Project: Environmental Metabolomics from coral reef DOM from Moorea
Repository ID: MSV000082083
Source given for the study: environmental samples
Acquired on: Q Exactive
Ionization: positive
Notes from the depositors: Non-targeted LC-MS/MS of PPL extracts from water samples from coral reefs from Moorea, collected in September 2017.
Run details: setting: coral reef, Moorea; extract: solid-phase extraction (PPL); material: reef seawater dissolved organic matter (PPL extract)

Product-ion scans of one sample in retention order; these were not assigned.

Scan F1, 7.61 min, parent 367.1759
masses <- c(81.070, 95.086, 105.070, 107.086, 109.065, 119.086, 121.101, 123.081, 131.086, 133.101, 135.081, 139.076, 143.086, 145.101, 147.117, 159.081, 161.097, 163.112, 173.096, 187.112, 201.128, 211.112, 215.108, 229.123, 243.139, 247.133, 257.118, 271.133, 271.170, 289.144, 303.160, 317.139, 331.191, 335.152, 349.202, 367.174)
heights <- c(418, 357, 347, 428, 422, 419, 417, 413, 340, 403, 414, 292, 311, 460, 280, 306, 302, 303, 372, 300, 338, 291, 337, 433, 334, 320, 267, 285, 318, 377, 311, 277, 314, 269, 298, 999)

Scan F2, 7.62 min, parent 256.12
masses <- c(93.070, 95.086, 105.034, 117.055, 119.085, 133.101, 149.060, 175.149, 179.107, 203.143, 221.154, 239.092, 239.127)
heights <- c(13, 12, 588, 598, 13, 11, 999, 11, 23, 12, 32, 44, 15)

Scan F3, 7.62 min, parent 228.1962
masses <- c(81.070, 83.086, 85.065, 91.054, 93.070, 95.086, 96.089, 97.065, 97.101, 100.112, 101.096, 101.116, 105.070, 107.086, 109.101, 111.081, 117.054, 119.085, 123.081, 123.117, 133.101, 135.117, 147.117, 150.100, 163.940, 165.164, 171.104, 175.148, 183.158, 183.175, 185.120, 193.159, 196.105, 210.168, 211.169, 211.188)
heights <- c(424, 540, 41, 30, 149, 999, 30, 88, 199, 106, 48, 110, 32, 93, 776, 107, 77, 83, 33, 154, 105, 185, 105, 38, 82, 389, 104, 474, 37, 108, 83, 95, 43, 86, 85, 63)

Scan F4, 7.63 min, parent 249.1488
masses <- c(83.086, 95.049, 105.070, 107.086, 111.081, 119.086, 123.044, 125.096, 133.101, 137.097, 143.086, 145.101, 147.081, 153.091, 157.101, 161.096, 165.091, 171.117, 175.076, 175.112, 182.097, 185.133, 189.091, 189.128, 191.107, 203.106, 203.143, 207.080, 207.138, 213.127, 226.112, 231.103, 231.138, 232.076, 244.121, 249.148)
heights <- c(75, 999, 38, 76, 118, 44, 35, 39, 54, 40, 33, 47, 45, 97, 38, 52, 37, 52, 45, 48, 58, 45, 59, 94, 51, 33, 53, 37, 109, 31, 93, 42, 84, 166, 33, 605)

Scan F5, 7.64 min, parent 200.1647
masses <- c(79.054, 81.070, 83.049, 83.086, 85.065, 87.044, 91.054, 93.070, 95.086, 97.065, 97.101, 99.080, 101.060, 105.070, 107.086, 109.065, 109.101, 111.080, 119.086, 121.101, 123.080, 123.117, 127.075, 135.117, 137.132, 147.117, 153.127, 165.127, 182.154, 183.138, 200.165)
heights <- c(75, 999, 24, 63, 493, 10, 104, 47, 977, 81, 27, 96, 11, 146, 64, 16, 14, 11, 148, 131, 26, 162, 21, 28, 91, 550, 17, 396, 17, 194, 75)

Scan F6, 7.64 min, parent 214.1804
masses <- c(79.054, 81.070, 83.049, 83.086, 84.081, 85.065, 86.060, 91.054, 93.070, 95.086, 97.065, 98.096, 99.080, 100.076, 105.070, 107.086, 109.065, 109.101, 111.080, 114.091, 119.086, 121.101, 122.097, 123.080, 123.117, 126.091, 135.117, 137.133, 147.117, 152.143, 162.128, 164.143, 165.127, 182.154, 197.154, 214.180)
heights <- c(70, 404, 29, 31, 28, 23, 16, 119, 59, 147, 49, 16, 46, 33, 166, 57, 20, 18, 16, 21, 175, 120, 12, 23, 106, 16, 32, 29, 337, 16, 35, 75, 150, 241, 153, 999)

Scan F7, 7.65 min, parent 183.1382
masses <- c(79.054, 81.070, 83.049, 83.086, 85.065, 91.054, 93.070, 95.086, 97.065, 97.101, 99.081, 105.070, 107.086, 109.065, 109.101, 111.081, 113.964, 119.086, 121.101, 123.081, 123.117, 135.117, 137.096, 137.133, 147.117, 153.128, 165.128, 183.138)
heights <- c(128, 999, 33, 54, 312, 135, 90, 855, 133, 13, 68, 205, 65, 30, 21, 13, 19, 202, 146, 36, 127, 19, 10, 22, 368, 14, 299, 204)

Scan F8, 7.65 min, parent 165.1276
masses <- c(79.055, 81.070, 83.049, 83.086, 85.065, 91.054, 93.070, 95.049, 95.086, 97.065, 99.081, 105.070, 107.086, 109.065, 109.101, 119.086, 121.101, 123.081, 123.117, 137.060, 137.096, 137.132, 145.101, 147.080, 147.117, 165.128)
heights <- c(112, 372, 54, 10, 38, 174, 135, 24, 122, 187, 21, 299, 121, 70, 25, 275, 307, 60, 51, 7, 21, 16, 9, 15, 619, 999)

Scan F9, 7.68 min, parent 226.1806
masses <- c(79.054, 81.070, 83.049, 83.086, 84.960, 85.065, 91.054, 93.070, 95.086, 97.065, 97.101, 105.070, 107.086, 109.065, 109.101, 111.081, 117.070, 119.086, 121.101, 125.096, 127.076, 131.086, 133.101, 135.081, 135.117, 145.101, 147.117, 149.096, 149.133, 162.008, 163.148, 173.133, 191.143, 208.170, 209.154, 226.180)
heights <- c(168, 999, 35, 169, 39, 35, 88, 286, 822, 66, 49, 55, 385, 53, 99, 70, 54, 36, 279, 30, 38, 258, 28, 30, 143, 57, 129, 29, 158, 40, 332, 554, 144, 31, 303, 197)

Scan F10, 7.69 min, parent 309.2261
masses <- c(81.070, 85.065, 93.070, 95.086, 97.065, 105.070, 107.086, 109.065, 109.101, 119.086, 121.101, 123.081, 133.101, 135.081, 145.101, 147.117, 149.097, 157.102, 161.096, 171.117, 173.095, 175.113, 180.075, 185.133, 189.128, 203.107, 213.128, 217.123, 231.102, 231.138, 245.154, 259.133, 273.149, 277.145, 291.160, 309.228)
heights <- c(270, 325, 267, 316, 296, 281, 326, 280, 245, 300, 304, 311, 346, 274, 302, 271, 311, 345, 361, 318, 305, 258, 560, 297, 253, 329, 338, 383, 243, 377, 348, 322, 345, 344, 427, 999)

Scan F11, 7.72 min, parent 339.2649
masses <- c(81.070, 91.054, 93.070, 95.086, 105.070, 107.086, 109.101, 119.086, 121.101, 131.086, 133.101, 135.117, 137.096, 145.101, 147.117, 153.139, 154.123, 157.101, 159.117, 161.096, 171.118, 171.149, 175.112, 178.123, 189.127, 213.164, 227.180, 237.164, 255.175, 262.217, 272.201, 273.185, 289.227, 290.211, 307.238, 339.264)
heights <- c(27, 23, 45, 43, 30, 28, 105, 51, 34, 37, 53, 26, 46, 40, 46, 57, 945, 26, 32, 57, 58, 696, 50, 23, 39, 29, 30, 51, 110, 38, 149, 196, 88, 305, 999, 131)

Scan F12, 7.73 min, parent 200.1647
masses <- c(79.054, 81.070, 83.049, 83.086, 85.065, 91.054, 93.070, 95.086, 97.065, 97.101, 99.081, 105.070, 107.086, 109.065, 109.101, 119.086, 121.101, 123.081, 123.117, 127.075, 128.951, 135.117, 135.945, 137.133, 146.962, 147.117, 158.962, 165.128, 182.154, 183.138, 200.164)
heights <- c(68, 970, 22, 67, 555, 99, 60, 999, 72, 27, 100, 147, 64, 16, 26, 144, 127, 32, 177, 16, 51, 39, 24, 80, 44, 606, 26, 395, 21, 227, 94)
